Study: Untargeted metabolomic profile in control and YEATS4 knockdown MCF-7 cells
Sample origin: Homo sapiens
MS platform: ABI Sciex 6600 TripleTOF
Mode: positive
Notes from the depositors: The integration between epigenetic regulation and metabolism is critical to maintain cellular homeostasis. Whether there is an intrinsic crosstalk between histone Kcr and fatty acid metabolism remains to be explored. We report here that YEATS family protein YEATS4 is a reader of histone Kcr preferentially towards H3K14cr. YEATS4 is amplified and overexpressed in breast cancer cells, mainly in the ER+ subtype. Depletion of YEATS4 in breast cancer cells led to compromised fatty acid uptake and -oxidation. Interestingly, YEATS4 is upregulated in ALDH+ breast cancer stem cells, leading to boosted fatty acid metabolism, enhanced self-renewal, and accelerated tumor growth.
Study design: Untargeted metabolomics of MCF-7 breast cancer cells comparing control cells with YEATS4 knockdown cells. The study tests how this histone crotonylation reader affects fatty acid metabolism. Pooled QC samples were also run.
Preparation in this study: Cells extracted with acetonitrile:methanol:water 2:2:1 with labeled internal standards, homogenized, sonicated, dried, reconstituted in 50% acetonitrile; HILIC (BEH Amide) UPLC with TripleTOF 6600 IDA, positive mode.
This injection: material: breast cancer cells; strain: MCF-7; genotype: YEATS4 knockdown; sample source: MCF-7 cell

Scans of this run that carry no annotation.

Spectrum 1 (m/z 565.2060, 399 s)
strong (>30%): 180.094
medium (5-30%): 136.062 177.045 258.070 260.083 333.077 348.082 386.415 436.106 490.132 502.127 560.339
weak (<5%): 70.068 83.069

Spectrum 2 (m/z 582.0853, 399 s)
strong (>30%): 97.035 180.092 250.104 296.966 314.983 332.969 370.077 450.044 582.089
medium (5-30%): 52.908 86.095 168.925 173.095 177.039

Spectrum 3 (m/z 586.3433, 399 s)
strong (>30%): 180.094 586.346
medium (5-30%): 70.069 159.092 163.934 169.099 174.854 226.129 298.154 369.188 386.266 440.236 471.293 520.116

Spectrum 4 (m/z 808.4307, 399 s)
strong (>30%): 808.424
weak (<5%): 69.030 70.946 179.817 180.098 183.915 230.057 241.081 256.026 261.133 330.073 355.781 586.332 805.936

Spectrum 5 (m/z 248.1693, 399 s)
strong (>30%): 74.064 84.084 130.091
medium (5-30%): 44.920 57.032 69.033 70.070 72.045 78.892 129.109 147.120 189.118 191.122 231.144

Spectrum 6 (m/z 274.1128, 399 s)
strong (>30%): 99.057 125.071 153.074 169.066 171.078 199.075
medium (5-30%): 42.035 84.045 95.061 102.059 107.062 130.053 135.057 145.065

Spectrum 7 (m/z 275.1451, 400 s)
strong (>30%): 70.066 100.044 198.083
medium (5-30%): 60.060 71.052 72.085 84.083 112.089 116.075 126.078 152.074 175.126 200.076 212.111

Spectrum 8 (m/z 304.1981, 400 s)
strong (>30%): 70.064 84.081 111.127 129.016 130.054 156.067 157.014 165.017 169.070 175.022 184.081 185.051 201.039 286.058

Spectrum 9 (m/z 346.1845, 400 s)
strong (>30%): 70.065 98.986 102.060 116.074 123.064 139.043 144.069 158.101 168.002 173.005 174.996 175.126 311.062 346.190

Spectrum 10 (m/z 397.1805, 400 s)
strong (>30%): 100.078
medium (5-30%): 72.047 136.067 250.098
weak (<5%): 55.055 97.034 110.079 120.049 126.056 130.053 181.037 195.121 298.110 300.169

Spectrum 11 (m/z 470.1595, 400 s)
strong (>30%): 213.128
medium (5-30%): 70.066 100.076 129.106 208.064 258.156 295.111 323.096 337.204
weak (<5%): 97.028 116.074 147.083 226.131 243.047

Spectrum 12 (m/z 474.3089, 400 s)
strong (>30%): 474.313
medium (5-30%): 129.107 230.160 323.177
weak (<5%): 60.081 70.069 84.084 189.170 213.132 263.150 281.176 341.190 400.740 456.295

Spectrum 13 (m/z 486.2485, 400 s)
strong (>30%): 371.189 474.310
medium (5-30%): 68.895 70.066 104.108 115.093 116.077 129.106 143.123 215.075 237.100 343.186 374.041 389.192

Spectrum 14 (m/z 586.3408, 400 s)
strong (>30%): 70.068 129.109 180.098 218.155 240.142 258.163 386.247 486.257 517.287 524.114 568.201
medium (5-30%): 158.977 205.127 211.800

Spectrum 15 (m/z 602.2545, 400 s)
strong (>30%): 327.130
medium (5-30%): 213.095 258.122 345.142 399.234 407.260 408.253 456.177 473.206 566.447 584.252 585.210 586.360 588.612

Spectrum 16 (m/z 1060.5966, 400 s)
strong (>30%): 1060.600
weak (<5%): 190.819 234.212 252.093 266.950 297.325 327.128 584.228 602.253 602.384 698.728 845.527 902.553 1023.213

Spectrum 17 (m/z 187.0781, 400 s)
strong (>30%): 43.019 52.013 56.053 60.060 69.049 74.885 81.073 84.052 96.044 96.959 98.986 126.052 130.056 141.059

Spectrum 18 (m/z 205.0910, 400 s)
strong (>30%): 84.047 102.057
medium (5-30%): 130.056
weak (<5%): 41.040 56.055 68.052 85.033 86.036 96.053 114.058 118.067 142.052 148.068 170.050

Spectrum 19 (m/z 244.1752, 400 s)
strong (>30%): 84.083
medium (5-30%): 70.069 130.053 185.098
weak (<5%): 42.040 56.051 57.073 72.085 114.058 116.072 143.852 155.087 209.142 226.093

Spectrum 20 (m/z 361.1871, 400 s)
strong (>30%): 84.084 88.043 129.106 130.088 147.118 262.152 361.185
medium (5-30%): 100.043 101.115 116.077 209.105 226.127 244.142 245.115

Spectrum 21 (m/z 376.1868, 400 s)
strong (>30%): 70.066 84.081 86.100 110.036 111.038 128.048 129.106 147.122 181.041 201.137 215.151 227.079 245.087 361.188

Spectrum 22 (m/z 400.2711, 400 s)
strong (>30%): 70.069 76.872 81.050 84.048 136.068 137.067 169.132 186.130 204.140 250.111 251.105 273.867 284.136 376.273

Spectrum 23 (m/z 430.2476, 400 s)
strong (>30%): 129.109 186.132
medium (5-30%): 70.068 84.083 122.077 267.157 279.165 284.134 297.162 315.183 333.198
weak (<5%): 102.059 116.078 123.082

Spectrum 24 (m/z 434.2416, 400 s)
strong (>30%): 84.087 126.059 129.109 147.084 158.837 186.129 204.144 297.179 308.107 321.172 430.169 434.242
medium (5-30%): 44.902 121.849

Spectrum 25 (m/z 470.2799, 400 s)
strong (>30%): 129.106 213.132
medium (5-30%): 70.068 84.080 116.075 179.055 208.076 227.119 256.098 258.158 274.097 295.099 323.096 337.199

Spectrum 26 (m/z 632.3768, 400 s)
strong (>30%): 213.130 407.246 422.725 470.288 485.321 500.956
medium (5-30%): 70.064 72.081 84.084 135.981 170.182 172.069 204.238 208.082

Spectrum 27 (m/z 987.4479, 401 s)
strong (>30%): 987.437
medium (5-30%): 152.905 632.353 969.458
weak (<5%): 54.958 91.979 97.114 157.020 170.955 219.837 248.289 248.874 249.926 270.117

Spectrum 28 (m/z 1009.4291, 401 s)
strong (>30%): 1009.436
medium (5-30%): 987.486
weak (<5%): 145.168 187.983 190.124 211.263 251.718 261.004 270.089 308.949 325.924 349.111 357.820 988.064

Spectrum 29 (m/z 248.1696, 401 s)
strong (>30%): 84.085 129.110
medium (5-30%): 56.051 57.036 70.028 72.086 74.064 85.036 87.049 88.042 101.073 126.025 130.094 149.080

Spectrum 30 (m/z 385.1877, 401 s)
strong (>30%): 70.066 116.074 270.116
medium (5-30%): 127.092 134.032 136.065 155.087 196.065 198.130 213.097 231.103 288.127
weak (<5%): 171.082 385.190

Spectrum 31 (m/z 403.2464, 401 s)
strong (>30%): 70.068 270.128 403.248
medium (5-30%): 116.077 133.098 136.066 141.104 155.090 175.124 185.100 198.124 201.095 215.106 217.083

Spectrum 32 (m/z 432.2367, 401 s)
strong (>30%): 432.240
medium (5-30%): 84.084 129.105 175.124 177.117 179.053 226.131 240.111 257.138 260.137 269.133 286.160 308.104 414.226

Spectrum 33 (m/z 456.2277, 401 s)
strong (>30%): 212.111 260.142 313.155 341.161 344.087 359.174 432.228
medium (5-30%): 54.981 56.084 69.001 70.066 72.042 75.911 86.104

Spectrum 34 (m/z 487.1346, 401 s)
strong (>30%): 70.066 226.164 343.243
medium (5-30%): 129.107 152.042 155.090 179.057 242.121 243.051 308.107 370.226 374.168 400.259 469.300

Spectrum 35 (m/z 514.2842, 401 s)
strong (>30%): 487.326 514.282
medium (5-30%): 70.068 128.941 245.132 269.131 293.180 293.953 368.030 399.211 406.879 416.414 417.252 453.916

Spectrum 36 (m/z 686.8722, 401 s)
strong (>30%): 208.023 285.189 400.037 455.526 497.144 514.069 521.809 577.284 649.132 666.346 686.879
medium (5-30%): 183.157 203.217 203.822

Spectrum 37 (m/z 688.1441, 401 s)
strong (>30%): 173.067 184.077 186.101 229.131 237.767 250.104 258.097 299.093 341.091 431.104 517.993 536.049 553.073 671.143

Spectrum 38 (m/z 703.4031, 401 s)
strong (>30%): 703.408
medium (5-30%): 352.074 374.056 688.390
weak (<5%): 130.133 136.152 138.924 155.151 157.884 164.040 166.991 170.136 172.013 212.142

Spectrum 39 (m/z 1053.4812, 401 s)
strong (>30%): 1053.479
medium (5-30%): 703.393 762.379
weak (<5%): 56.030 142.904 148.100 166.862 240.930 290.772 335.016 407.685 703.121 995.840 997.583

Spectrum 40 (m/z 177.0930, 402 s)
strong (>30%): 70.068 71.071 85.044 114.078 115.058 134.100
medium (5-30%): 40.951 43.057 47.929 55.021 74.011 102.095 113.074 117.078

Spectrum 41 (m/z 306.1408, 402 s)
strong (>30%): 74.061 84.045 130.054
medium (5-30%): 56.051 58.067 76.040 85.042 112.044 131.050 141.071 159.081 169.069 177.037
weak (<5%): 231.101

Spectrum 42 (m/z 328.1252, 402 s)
strong (>30%): 70.066 74.063 84.050 199.075
medium (5-30%): 58.063 88.041 98.987 110.074 113.074 130.056 156.084 239.073 311.099 328.130

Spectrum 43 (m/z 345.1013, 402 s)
strong (>30%): 127.089 173.099
medium (5-30%): 44.050 110.062 156.070 185.083 199.016 300.076 310.061 328.066 345.102
weak (<5%): 70.069 84.045 114.004

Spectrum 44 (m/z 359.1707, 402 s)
strong (>30%): 70.068 88.077
medium (5-30%): 87.057 115.058 127.092 141.106 148.069 155.085 156.077 173.093 184.075 185.096 212.109 315.215

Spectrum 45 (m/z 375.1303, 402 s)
strong (>30%): 110.036 128.047
medium (5-30%): 70.068 188.047 225.071 243.079
weak (<5%): 72.082 84.050 85.031 88.077 115.039 129.115 185.104 195.103

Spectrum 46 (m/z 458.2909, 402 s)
strong (>30%): 458.286
medium (5-30%): 70.066 129.104 157.115 335.232 346.053 353.243 371.251 399.239 440.292 441.254
weak (<5%): 112.090 197.139 237.143

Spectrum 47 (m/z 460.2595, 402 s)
strong (>30%): 129.105 216.140 458.289
medium (5-30%): 70.068 86.066 116.071 147.120 171.118 181.105 189.096 244.178 309.173 327.181 441.260

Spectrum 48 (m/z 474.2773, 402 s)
strong (>30%): 129.107 230.160 345.084
medium (5-30%): 184.075 246.035 264.105 265.109 323.182 341.197 344.074 359.208
weak (<5%): 84.084 185.083 212.142

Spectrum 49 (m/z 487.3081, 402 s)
strong (>30%): 129.105 226.167 487.301
medium (5-30%): 70.066 230.162 242.129 244.172 308.099 323.182 343.243 345.087 388.224 400.256 474.312

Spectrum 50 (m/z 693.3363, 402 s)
strong (>30%): 693.336
medium (5-30%): 487.304 559.912
weak (<5%): 50.981 147.999 259.105 274.094 353.108 355.221 368.025 370.223 371.135 376.343 388.124

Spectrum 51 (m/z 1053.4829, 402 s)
strong (>30%): 1053.475
medium (5-30%): 762.371
weak (<5%): 94.919 240.050 291.294 310.881 330.131 335.657 377.112 378.842 600.322 693.325 846.024 1050.234

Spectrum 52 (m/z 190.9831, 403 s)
strong (>30%): 62.991 78.988 93.004 108.907 124.949 142.960 172.975
medium (5-30%): 44.054 70.031 72.048 74.026 76.034 98.044 148.117

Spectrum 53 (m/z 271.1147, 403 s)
strong (>30%): 70.068
medium (5-30%): 110.073 132.072
weak (<5%): 68.052 86.066 123.056 134.067 152.074 156.077 168.095 190.070

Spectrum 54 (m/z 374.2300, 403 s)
strong (>30%): 46.066 95.087 124.095 136.071 141.037 157.076 185.112 195.088 211.132 212.115 215.129 220.077 237.107 282.166

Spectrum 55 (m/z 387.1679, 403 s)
strong (>30%): 184.079
weak (<5%): 60.085 70.070 84.049 86.102 90.051 98.984 125.000 136.026 165.892 329.029 341.031 346.051 374.220

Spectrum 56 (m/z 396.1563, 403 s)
strong (>30%): 120.047
medium (5-30%): 184.079
weak (<5%): 84.045 92.052 102.060 130.053 162.025 164.038 168.071 213.093 214.079 249.072 259.107

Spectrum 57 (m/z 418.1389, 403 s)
strong (>30%): 120.048 197.109 215.131 289.097 299.108 376.223 400.203
medium (5-30%): 60.041 70.066 99.049 115.090 116.072 127.076 130.061

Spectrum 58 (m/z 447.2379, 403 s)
strong (>30%): 46.067 57.068 70.064 71.088 85.101 273.137 289.094 314.198 332.211 360.149
medium (5-30%): 42.984 88.045 99.117 115.093

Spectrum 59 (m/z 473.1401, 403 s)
strong (>30%): 344.080
medium (5-30%): 184.081 246.038 264.112
weak (<5%): 81.032

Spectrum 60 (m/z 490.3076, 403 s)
strong (>30%): 344.080
medium (5-30%): 184.084 246.042 264.108 490.309
weak (<5%): 81.036 86.100 129.107 158.055 197.174 214.980 362.091 370.064 392.052

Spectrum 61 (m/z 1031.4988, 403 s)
strong (>30%): 375.245 578.318 657.271 740.387 1031.496
medium (5-30%): 292.120 366.151 489.273
weak (<5%): 204.089 286.189 454.180 651.351 722.365 942.443

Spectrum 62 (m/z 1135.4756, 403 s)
strong (>30%): 578.325 657.257 740.383 1031.500 1135.462
medium (5-30%): 236.953 274.101 292.106 366.154 375.242 682.316 844.366 942.439 1117.477

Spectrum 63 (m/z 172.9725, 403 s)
strong (>30%): 70.070 94.991 98.988 113.008 142.958
medium (5-30%): 56.066 59.052 62.045 62.994 77.039 77.945 78.987 82.053 84.047

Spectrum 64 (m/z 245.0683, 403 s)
strong (>30%): 70.066 142.037
medium (5-30%): 44.055 46.067 58.996 68.052 80.048 81.036 86.059 102.971 112.057 114.045 170.041 201.903

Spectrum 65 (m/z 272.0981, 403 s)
strong (>30%): 151.053 153.068 197.060
medium (5-30%): 69.072 70.066 75.029 81.045 95.060 104.109 123.065 125.074 168.015 169.069 181.993

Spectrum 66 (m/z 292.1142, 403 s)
strong (>30%): 43.996 56.959 58.005 62.936 70.068 84.047 86.045 109.105 121.039 151.046 159.080 172.070 180.070 208.068

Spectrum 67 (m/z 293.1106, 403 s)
strong (>30%): 132.070 160.065
medium (5-30%): 74.063 86.062 88.042 114.058
weak (<5%): 56.050 60.045 102.059 104.073

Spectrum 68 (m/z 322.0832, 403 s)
strong (>30%): 132.070 160.065
medium (5-30%): 74.060 84.047 86.059 114.055 130.053
weak (<5%): 44.052 56.051 88.042 102.057 155.087 175.023 181.069

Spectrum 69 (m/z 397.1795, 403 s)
strong (>30%): 100.076
medium (5-30%): 120.047 121.054 136.067 250.104
weak (<5%): 70.065 72.049 89.109 97.032 102.063 105.042 126.056 203.111 298.103

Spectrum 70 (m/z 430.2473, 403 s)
strong (>30%): 129.106 186.128
medium (5-30%): 84.084 297.169 333.195
weak (<5%): 116.075 122.071 130.054 141.107 169.108 267.152 279.150 315.175 370.050

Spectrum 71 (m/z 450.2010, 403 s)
strong (>30%): 126.058 136.065
medium (5-30%): 70.069 97.029 129.106 133.069 186.134 188.074 204.093 212.074 230.089 247.117 297.164 330.083

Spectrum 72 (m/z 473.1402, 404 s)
strong (>30%): 344.080
medium (5-30%): 184.079 246.040 264.108
weak (<5%): 81.033 86.097

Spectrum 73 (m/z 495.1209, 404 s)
strong (>30%): 264.108 344.082
medium (5-30%): 184.079 246.038 306.986 366.062 384.071
weak (<5%): 70.068 81.035 86.101 123.062 136.065 206.064 436.050

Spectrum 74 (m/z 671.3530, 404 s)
strong (>30%): 468.266 671.362
medium (5-30%): 136.065 138.062 145.856 169.106 204.095 268.023 300.176 306.993 328.711 341.278 417.976 503.245

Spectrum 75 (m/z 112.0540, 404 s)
strong (>30%): 52.021 68.017 69.049 94.043 95.030 112.057
medium (5-30%): 40.022 40.949 42.037 43.975 44.932 67.029 86.936 96.060

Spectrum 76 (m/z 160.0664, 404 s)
strong (>30%): 100.076
medium (5-30%): 44.049 45.031 52.081 55.053 58.065 58.999 60.090 70.066 72.076 83.050 86.009 95.026 114.045

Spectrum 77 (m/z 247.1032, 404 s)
strong (>30%): 136.068
medium (5-30%): 84.048 119.040 148.066
weak (<5%): 56.050 70.070 85.031 88.042 102.061 114.058 129.102 132.069 137.075 230.081

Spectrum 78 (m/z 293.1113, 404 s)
strong (>30%): 132.070 160.065
medium (5-30%): 74.061 86.062 88.042 114.057
weak (<5%): 56.049 60.045 102.057 104.073

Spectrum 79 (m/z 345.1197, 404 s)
strong (>30%): 132.069 160.067 173.097
medium (5-30%): 44.050 70.066 86.061 88.043 102.056 114.058 127.090 136.065 155.085 156.070
weak (<5%): 128.074

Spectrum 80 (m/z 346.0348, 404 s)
strong (>30%): 70.065 98.988 99.092 115.126 127.089 136.068 141.104 157.074 173.101 174.099 196.045 214.064 242.018 284.030

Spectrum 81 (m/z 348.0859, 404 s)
strong (>30%): 136.067
medium (5-30%): 97.031

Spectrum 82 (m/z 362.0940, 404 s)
strong (>30%): 136.067
weak (<5%): 97.031 119.039 184.081

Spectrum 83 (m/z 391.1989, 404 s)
strong (>30%): 84.080 88.043 129.102 130.093 136.067 147.118 149.027
medium (5-30%): 97.032 137.070 142.037 226.122 245.122 262.145 355.179

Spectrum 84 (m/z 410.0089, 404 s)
strong (>30%): 225.998 410.010
medium (5-30%): 130.088 136.065 188.917 197.996 216.012 219.067 240.004 256.933 274.944 294.019 295.971 330.034

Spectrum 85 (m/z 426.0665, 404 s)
strong (>30%): 136.067
medium (5-30%): 97.029

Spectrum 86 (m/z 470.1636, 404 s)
strong (>30%): 136.067
medium (5-30%): 97.031 179.053 208.068 238.077 256.091 269.064 274.102 386.120 416.131 434.136
weak (<5%): 130.053 142.034 226.080

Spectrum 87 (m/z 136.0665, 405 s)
strong (>30%): 119.040 136.067
medium (5-30%): 65.015 67.032 92.028 94.043 109.056
weak (<5%): 53.999 55.034 72.029 77.014 82.045

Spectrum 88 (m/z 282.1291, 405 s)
strong (>30%): 74.060 102.057 120.070
medium (5-30%): 56.053 57.033 69.034 84.049 85.030 98.062 116.077 119.039 127.044 138.061 144.073

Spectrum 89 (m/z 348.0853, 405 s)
strong (>30%): 136.070
medium (5-30%): 97.031
weak (<5%): 119.039

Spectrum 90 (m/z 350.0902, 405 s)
strong (>30%): 136.065
medium (5-30%): 137.068
weak (<5%): 97.031 119.037 138.072

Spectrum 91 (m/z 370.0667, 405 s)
strong (>30%): 119.013 120.969 136.067 158.046
medium (5-30%): 97.034 137.063 138.072 235.004 250.097 272.093
weak (<5%): 120.064 137.945 175.990 238.019
